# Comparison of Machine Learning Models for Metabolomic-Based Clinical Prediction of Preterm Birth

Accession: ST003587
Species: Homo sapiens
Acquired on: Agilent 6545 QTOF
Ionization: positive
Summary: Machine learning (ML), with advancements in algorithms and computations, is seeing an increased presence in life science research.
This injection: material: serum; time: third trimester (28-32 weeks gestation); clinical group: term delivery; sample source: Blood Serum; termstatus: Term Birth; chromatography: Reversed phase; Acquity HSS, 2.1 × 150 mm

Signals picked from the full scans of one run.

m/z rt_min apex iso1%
305.910 8.21 3.3e2 -
90.976 8.22 4.9e2 -
608.373 8.22 4.5e2 -
219.135 8.23 6.7e2 -
606.381 8.23 5.8e2 -
214.917 8.23 4.7e2 -
265.148 8.23 3.3e2 -
70.493 8.23 2.7e2 -
299.145 8.23 8.6e2 -
223.166 8.24 3.2e2 -
586.360 8.24 5.2e2 -
265.176 8.24 3.1e2 -
608.874 8.24 2.9e2 -
253.140 8.25 4.9e2 -
275.122 8.25 2.9e2 -
405.187 8.26 1.1e3 -
258.279 8.26 4.2e2 -
143.958 8.26 2.9e2 -
175.131 8.27 6.7e2 -
387.178 8.27 5.1e2 -
425.134 8.27 4.3e2 -
316.188 8.27 3.7e2 -
343.207 8.28 2.9e2 -
542.334 8.28 6.5e2 -
564.347 8.28 5.8e2 -
269.207 8.28 2.8e2 -
291.205 8.29 4.5e2 -
140.950 8.29 3.5e2 -
259.130 8.30 5.7e2 -
285.205 8.30 4.7e2 -
335.182 8.30 4.4e2 -
130.966 8.30 2.6e2 -
520.822 8.30 4.0e2 -
303.215 8.30 3.9e2 -
87.924 8.30 3.5e2 -
145.035 8.30 2.8e2 -
564.848 8.32 3.1e2 -
396.240 8.32 3.0e2 -
277.920 8.32 2.6e2 -
126.075 8.33 5.0e2 -
542.835 8.34 4.0e2 -
64.016 8.34 3.5e2 -
520.320 8.34 6.6e2 -
143.959 8.34 3.0e2 -
305.208 8.35 3.2e2 -
111.020 8.35 2.9e2 -
637.411 8.35 5.8e2 -
681.436 8.35 3.5e2 -
498.307 8.36 5.7e2 57
254.120 8.37 7.6e2 -
476.294 8.37 5.5e2 -
279.192 8.38 8.1e2 -
112.956 8.38 4.4e2 -
158.003 8.38 3.5e2 -
311.145 8.38 6.1e2 -
265.177 8.38 3.5e2 -
476.185 8.39 1.2e3 -
453.178 8.39 1.1e3 -
275.161 8.39 8.0e2 -
388.200 8.39 7.3e2 48
459.195 8.39 7.2e2 -
255.156 8.39 6.2e2 -
233.590 8.39 6.2e2 -
407.181 8.39 8.9e2 -
470.168 8.39 5.9e2 -
175.111 8.39 3.7e2 -
178.581 8.40 6.7e2 -
339.153 8.40 6.2e2 -
374.163 8.40 5.5e2 -
262.144 8.40 4.9e2 -
281.171 8.40 3.3e2 -
476.796 8.40 3.2e2 -
57.069 8.40 2.8e2 -
183.175 8.40 2.5e2 -
472.301 8.40 9.3e2 -
221.116 8.40 6.4e2 -
199.094 8.40 4.9e2 -
414.297 8.40 4.6e2 -
315.134 8.40 3.9e2 -
205.093 8.40 3.2e2 -
208.099 8.41 4.8e2 -
278.182 8.41 4.0e2 -
463.230 8.41 3.4e2 -
100.956 8.41 2.6e2 -
367.171 8.41 1.3e3 -
450.320 8.41 1.0e3 -
307.048 8.41 9.3e2 -
233.153 8.41 5.2e2 -
347.182 8.41 4.2e2 -
156.965 8.41 3.6e2 -
93.988 8.41 3.3e2 -
531.219 8.42 9.2e2 -
137.523 8.42 3.9e2 -
467.166 8.42 1.0e3 -
269.172 8.42 8.1e2 -
593.385 8.42 7.1e2 -
454.282 8.42 5.0e2 -
172.052 8.42 4.9e2 -
324.038 8.42 4.4e2 -
114.502 8.42 3.9e2 -
231.136 8.43 3.0e2 -
224.100 8.44 3.9e2 -
379.208 8.44 4.2e2 -
549.359 8.45 1.1e3 -
209.117 8.45 3.4e2 -
226.951 8.45 2.8e2 -
251.127 8.45 6.8e2 -
293.171 8.46 2.5e2 -
437.192 8.46 1.0e3 -
255.099 8.46 5.0e2 -
432.268 8.47 3.6e2 -
550.362 8.48 3.0e2 -
343.208 8.49 4.2e2 -
192.943 8.49 2.8e2 -
128.951 8.49 1.6e3 -
333.202 8.49 9.7e2 -
219.174 8.49 3.6e2 -
505.333 8.50 1.3e3 -
111.020 8.50 3.5e2 -
445.198 8.50 2.8e2 -
561.359 8.52 6.1e2 -
363.177 8.52 9.6e2 -
339.177 8.52 4.9e2 -
489.301 8.53 5.4e2 -
387.234 8.53 3.5e2 -
156.966 8.53 2.9e2 -
288.920 8.53 2.9e2 -
277.920 8.54 3.1e2 -
209.153 8.54 1.3e3 -
231.135 8.54 6.5e2 -
305.910 8.55 2.9e2 -
462.310 8.55 3.6e2 -
637.399 8.56 3.3e2 -
140.951 8.56 3.1e2 -
176.143 8.56 1.6e3 -
305.208 8.56 9.3e2 -
72.937 8.56 4.4e2 -
269.207 8.57 6.0e2 -
475.286 8.57 3.1e2 -
130.966 8.57 2.8e2 -
106.005 8.58 2.9e2 -
110.008 8.58 3.2e2 -
192.943 8.59 2.4e2 -
249.145 8.60 5.1e2 -
186.185 8.60 4.9e2 -
415.210 8.60 2.7e2 -
417.281 8.60 1.6e3 29
469.287 8.60 3.5e2 -
321.166 8.60 3.0e2 -
615.380 8.61 3.4e2 -
356.881 8.61 3.2e2 -
347.182 8.62 2.8e2 -
308.125 8.62 3.1e2 -
243.940 8.62 2.8e2 -
186.956 8.63 1.2e3 -
447.273 8.64 5.8e2 -
491.299 8.64 3.6e2 -
156.965 8.64 3.5e2 -
593.869 8.64 2.7e2 -
90.976 8.65 5.4e2 -
288.920 8.65 3.2e2 -
70.494 8.65 3.5e2 -
261.145 8.65 3.5e2 -
571.856 8.65 2.9e2 -
252.122 8.66 5.6e2 -
350.986 8.66 1.4e3 -
352.983 8.66 4.2e2 -
98.984 8.66 3.6e2 -
327.007 8.67 3.9e2 -
417.223 8.67 3.7e2 -
263.161 8.67 2.8e2 -
373.254 8.67 4.2e2 -
571.354 8.67 4.1e2 -
111.020 8.67 3.7e2 -
329.004 8.67 3.5e2 -
239.125 8.68 6.7e2 -
87.925 8.68 3.2e2 -
140.951 8.68 2.8e2 -
214.917 8.69 4.7e2 -
126.960 8.69 2.9e2 -
164.078 8.70 4.6e2 -
271.189 8.70 3.2e2 -
184.591 8.70 6.2e2 -
221.151 8.71 1.3e3 -
345.202 8.71 6.7e2 -
549.344 8.71 4.1e2 -
343.247 8.72 8.4e2 -
200.106 8.72 6.1e2 -
333.202 8.72 5.9e2 -
106.004 8.72 3.2e2 -
361.257 8.72 9.1e2 -
664.423 8.72 3.9e2 -
257.174 8.72 3.6e2 -
138.980 8.72 3.4e2 -
425.260 8.73 6.7e2 -
403.749 8.73 3.1e2 -
87.924 8.73 2.5e2 -
363.177 8.74 9.6e2 -
235.166 8.75 6.6e2 -
293.171 8.75 3.3e2 -
390.157 8.75 3.1e2 -
195.583 8.75 1.3e3 31
231.907 8.75 3.3e2 -
309.159 8.76 1.3e3 -
324.216 8.76 3.9e2 -
288.920 8.76 2.5e2 -
100.075 8.77 2.6e2 -
403.247 8.77 6.7e2 -
279.193 8.77 2.7e2 -
527.328 8.78 4.4e2 -
505.316 8.78 4.1e2 -
739.479 8.78 4.1e2 -
305.910 8.78 3.2e2 -
237.146 8.79 5.3e2 -
110.008 8.79 3.2e2 -
186.980 8.79 3.0e2 -
329.229 8.80 8.0e2 -
351.215 8.80 7.2e2 -
224.604 8.80 4.3e2 -
381.234 8.81 6.2e2 -
386.252 8.81 4.1e2 -
231.907 8.81 3.4e2 -
369.226 8.81 3.4e2 -
295.152 8.81 5.5e2 -
407.181 8.81 4.7e2 -
313.164 8.82 5.1e2 -
351.110 8.82 3.1e2 -
70.494 8.82 3.0e2 -
347.217 8.82 4.5e2 -
357.202 8.82 3.8e2 -
279.155 8.82 2.6e2 -
331.142 8.83 3.7e2 -
695.453 8.84 7.3e2 -
269.172 8.84 4.6e2 -
163.586 8.85 9.5e2 -
233.587 8.85 7.8e2 -
72.937 8.85 3.5e2 -
172.169 8.86 1.2e3 -
319.187 8.86 5.6e2 -
254.099 8.86 5.4e2 -
339.213 8.86 3.9e2 -
87.924 8.86 3.2e2 -
160.562 8.87 5.0e2 -
483.302 8.87 3.2e2 -
367.172 8.88 2.4e2 -
100.956 8.88 3.4e2 -
296.161 8.89 8.6e2 -
564.347 8.89 3.4e2 -
274.180 8.90 4.4e2 -
231.908 8.90 3.3e2 -
449.212 8.90 3.1e2 -
651.427 8.91 9.3e2 47
156.965 8.91 3.0e2 -
363.177 8.91 3.4e2 -
325.162 8.92 4.6e2 -
274.273 8.92 2.8e2 -
241.119 8.93 3.7e2 -
607.401 8.93 1.4e3 30
276.194 8.93 9.8e2 -
271.086 8.93 5.2e2 -
243.941 8.93 2.8e2 -
140.951 8.93 2.8e2 -
278.208 8.94 9.8e2 -
251.197 8.94 6.3e2 -
197.084 8.94 4.0e2 -
299.080 8.94 8.0e2 -
281.208 8.94 4.8e2 -
244.128 8.94 4.5e2 -
323.146 8.94 4.5e2 -
238.111 8.94 4.1e2 -
297.109 8.94 3.4e2 -
351.176 8.94 3.0e2 -
126.962 8.94 2.7e2 -
221.151 8.94 2.6e2 -
542.332 8.96 3.5e2 -
117.959 8.96 2.6e2 -
425.213 8.96 9.7e2 -
341.156 8.96 5.4e2 -
520.321 8.97 5.2e2 -
209.189 8.98 6.1e2 -
380.254 8.98 4.6e2 -
64.016 8.98 3.5e2 -
110.008 8.98 3.3e2 -
395.229 8.99 4.5e2 -
119.086 8.99 3.9e2 -
72.937 8.99 3.5e2 -
460.268 9.00 1.4e3 -
851.396 9.00 1.1e3 41
227.082 9.00 5.7e2 -
520.822 9.00 4.0e2 -
323.160 9.00 5.9e2 -
226.951 9.00 3.1e2 -
498.307 9.01 6.9e2 56
622.387 9.01 2.9e2 -
234.148 9.02 6.3e2 -
461.273 9.02 4.7e2 -
100.075 9.02 3.1e2 -
253.631 9.02 7.3e2 -
235.166 9.02 4.0e2 -
285.202 9.02 3.6e2 -
295.189 9.03 1.1e3 -
187.586 9.03 6.5e2 -
490.289 9.03 6.4e2 -
159.963 9.03 2.8e2 -
186.185 9.04 3.6e2 -
288.920 9.05 3.1e2 -
497.271 9.05 2.7e2 -
600.374 9.05 2.6e2 -
578.362 9.05 3.4e2 -
184.003 9.07 5.2e2 -
247.166 9.07 1.0e3 -
619.401 9.07 4.3e2 -
286.310 9.07 3.3e2 -
176.143 9.08 8.3e2 -
220.934 9.08 2.5e2 -
476.294 9.09 9.6e2 44
190.159 9.09 6.9e2 -
70.494 9.09 3.1e2 -
454.281 9.09 1.2e3 -
110.008 9.10 3.2e2 -
547.343 9.10 5.1e2 -
292.190 9.10 3.6e2 -
251.163 9.11 6.2e2 -
275.161 9.11 3.9e2 -
138.980 9.11 2.8e2 -
405.223 9.12 3.9e2 -
451.803 9.12 3.1e2 -
307.223 9.12 4.0e2 -
274.180 9.13 6.0e2 -
520.351 9.13 5.8e2 -
335.217 9.13 2.8e2 -
122.096 9.14 6.1e2 -
454.783 9.14 5.6e2 -
198.601 9.15 7.4e2 -
338.237 9.15 3.7e2 -
432.770 9.16 6.2e2 -
429.790 9.16 3.6e2 -
64.016 9.16 3.5e2 -
122.963 9.16 2.8e2 -
101.071 9.16 2.4e2 -
518.322 9.17 8.7e2 -
425.213 9.17 4.5e2 -
278.638 9.17 4.0e2 -
255.156 9.17 3.2e2 -
138.980 9.18 3.0e2 -
643.283 9.18 2.9e2 -
329.207 9.18 4.4e2 -
540.305 9.18 3.3e2 -
432.268 9.19 1.3e3 -
92.006 9.19 4.5e2 -
619.281 9.19 2.5e2 -
167.013 9.19 4.8e2 -
72.937 9.19 2.8e2 -
615.380 9.20 3.4e2 -
495.189 9.20 5.6e2 -
365.171 9.21 1.5e3 24
235.166 9.21 5.1e2 -
324.140 9.21 5.0e2 -
445.277 9.21 4.7e2 -
542.322 9.21 7.7e2 -
290.638 9.21 4.2e2 -
797.520 9.21 4.1e2 -
242.117 9.23 6.6e2 -
293.208 9.23 4.5e2 -
407.776 9.23 2.9e2 -
476.325 9.23 6.1e2 -
593.869 9.23 2.4e2 -
410.255 9.24 1.5e3 -
110.008 9.24 3.4e2 -
319.187 9.25 3.9e2 -
397.254 9.25 5.3e2 -
593.367 9.25 5.0e2 -
410.757 9.26 7.7e2 -
439.229 9.26 6.0e2 -
278.174 9.26 3.0e2 -
753.495 9.28 7.1e2 -
227.200 9.28 1.0e3 -
219.174 9.28 3.0e2 -
139.987 9.28 2.7e2 -
305.208 9.29 7.6e2 -
110.008 9.29 3.4e2 -
279.098 9.30 5.6e2 -
388.744 9.30 4.9e2 -
295.188 9.30 4.5e2 -
100.076 9.30 3.0e2 -
325.197 9.31 1.3e3 -
549.341 9.31 9.7e2 -
571.354 9.31 6.6e2 58
754.498 9.31 3.0e2 -
126.962 9.31 3.6e2 -
247.166 9.31 2.7e2 -
388.242 9.32 1.4e3 -
366.229 9.33 5.6e2 -
549.843 9.33 4.9e2 -
680.462 9.33 4.0e2 -
235.166 9.33 3.5e2 -
314.341 9.34 3.5e2 -
78.999 9.35 3.1e2 -
431.296 9.35 1.4e3 21
679.458 9.35 9.6e2 -
